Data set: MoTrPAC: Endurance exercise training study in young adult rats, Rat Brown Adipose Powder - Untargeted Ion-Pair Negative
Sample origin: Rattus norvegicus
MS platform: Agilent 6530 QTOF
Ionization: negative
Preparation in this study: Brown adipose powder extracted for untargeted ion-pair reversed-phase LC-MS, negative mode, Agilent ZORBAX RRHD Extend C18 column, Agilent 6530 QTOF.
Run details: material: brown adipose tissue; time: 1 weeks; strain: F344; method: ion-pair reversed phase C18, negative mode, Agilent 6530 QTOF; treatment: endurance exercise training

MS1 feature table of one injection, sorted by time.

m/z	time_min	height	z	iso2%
767.023	7.89	3.1e3	1	-
449.058	7.89	3.1e3	-	-
524.981	7.89	3.1e3	-	-
280.023	7.89	3.0e3	-	-
442.985	7.89	3.0e3	-	-
1094.025	7.89	2.6e3	1	-
745.033	7.89	2.5e3	-	-
527.961	7.89	2.4e3	-	-
523.949	7.89	2.4e3	-	-
553.049	7.89	2.3e3	-	-
504.941	7.89	2.2e3	-	-
520.974	7.89	2.2e3	-	-
536.990	7.89	2.1e3	-	-
511.993	7.89	2.1e3	-	-
754.024	7.91	1.0e4	1	12
492.984	7.91	8.3e3	-	-
423.970	7.91	8.0e3	-	-
386.024	7.91	7.4e3	-	-
486.966	7.91	5.9e3	-	-
748.006	7.91	5.6e3	1	-
691.029	7.91	4.8e3	1	-
509.016	7.91	4.0e3	-	-
481.017	7.91	3.7e3	-	-
1100.043	7.91	3.2e3	1	-
302.004	7.91	3.0e3	-	-
832.987	7.91	2.8e3	-	-
789.004	7.91	2.8e3	-	-
211.002	7.91	2.7e3	-	-
769.990	7.91	2.7e3	-	-
483.992	7.91	2.7e3	-	-
1116.009	7.91	2.1e3	-	-
768.971	7.91	2.0e3	-	-
983.995	7.93	2.8e3	-	-
508.949	7.93	2.4e3	-	-
161.914	7.94	3.0e3	-	-
789.076	7.94	2.6e3	-	-
219.962	7.99	3.2e3	-	-
1056.041	7.99	2.7e3	-	-
143.981	7.99	2.6e3	-	-
234.960	7.99	2.5e3	-	-
717.019	8.01	6.8e3	-	-
368.997	8.01	5.9e3	-	-
434.042	8.01	4.9e3	-	-
1034.061	8.01	3.9e3	1	-
1049.072	8.01	3.2e3	1	-
531.967	8.01	2.9e3	-	-
141.008	8.01	2.8e3	-	-
672.072	8.01	2.7e3	-	-
517.001	8.01	2.5e3	-	-
749.039	8.01	2.2e3	-	-
832.010	8.03	8.7e3	-	-
410.006	8.03	7.4e3	-	-
979.947	8.03	6.9e3	1	-
459.989	8.03	6.4e3	-	-
817.000	8.03	6.3e3	1	-
810.984	8.03	4.7e3	-	-
532.008	8.03	4.0e3	1	-
444.982	8.03	3.4e3	-	-
525.952	8.03	2.7e3	-	-
728.065	8.03	2.7e3	-	-
306.055	8.03	2.5e3	-	-
1065.045	8.03	2.3e3	-	-
525.989	8.08	4.3e3	-	-
469.011	8.08	3.0e3	-	-
217.003	8.09	8.5e3	-	-
383.984	8.16	2.8e3	-	-
243.900	8.21	2.5e3	-	-
301.980	8.23	2.4e3	-	-
219.978	8.24	5.6e3	-	-
161.914	8.24	4.0e3	-	-
143.992	8.24	3.7e3	-	-
222.952	8.24	3.1e3	-	-
463.010	8.24	2.7e3	-	-
306.050	8.24	2.6e3	-	-
381.009	8.32	3.3e3	-	-
132.924	8.32	2.1e3	-	-
134.047	8.34	2.6e3	-	-
434.072	8.36	6.3e3	1	-
299.007	8.36	4.5e3	-	-
358.198	8.36	2.1e3	1	-
225.926	8.37	4.9e3	-	-
130.944	8.37	3.9e3	-	-
234.976	8.37	2.9e3	-	-
658.261	8.37	2.6e3	1	-
354.134	8.39	4.5e3	1	-
116.929	8.39	2.7e3	-	-
420.042	8.44	3.4e3	-	-
141.017	8.44	3.3e3	-	-
273.997	8.46	2.7e3	-	-
321.048	8.47	3.8e3	-	-
682.127	8.49	1.0e4	-	-
680.112	8.49	5.8e3	-	-
1029.186	8.49	4.2e3	-	-
668.111	8.49	4.0e3	1	-
794.059	8.51	8.3e3	-	-
513.037	8.51	6.8e3	1	-
709.118	8.51	6.2e3	-	-
510.062	8.51	5.3e3	1	-
1027.175	8.51	5.0e3	1	-
1163.104	8.51	4.8e3	-	-
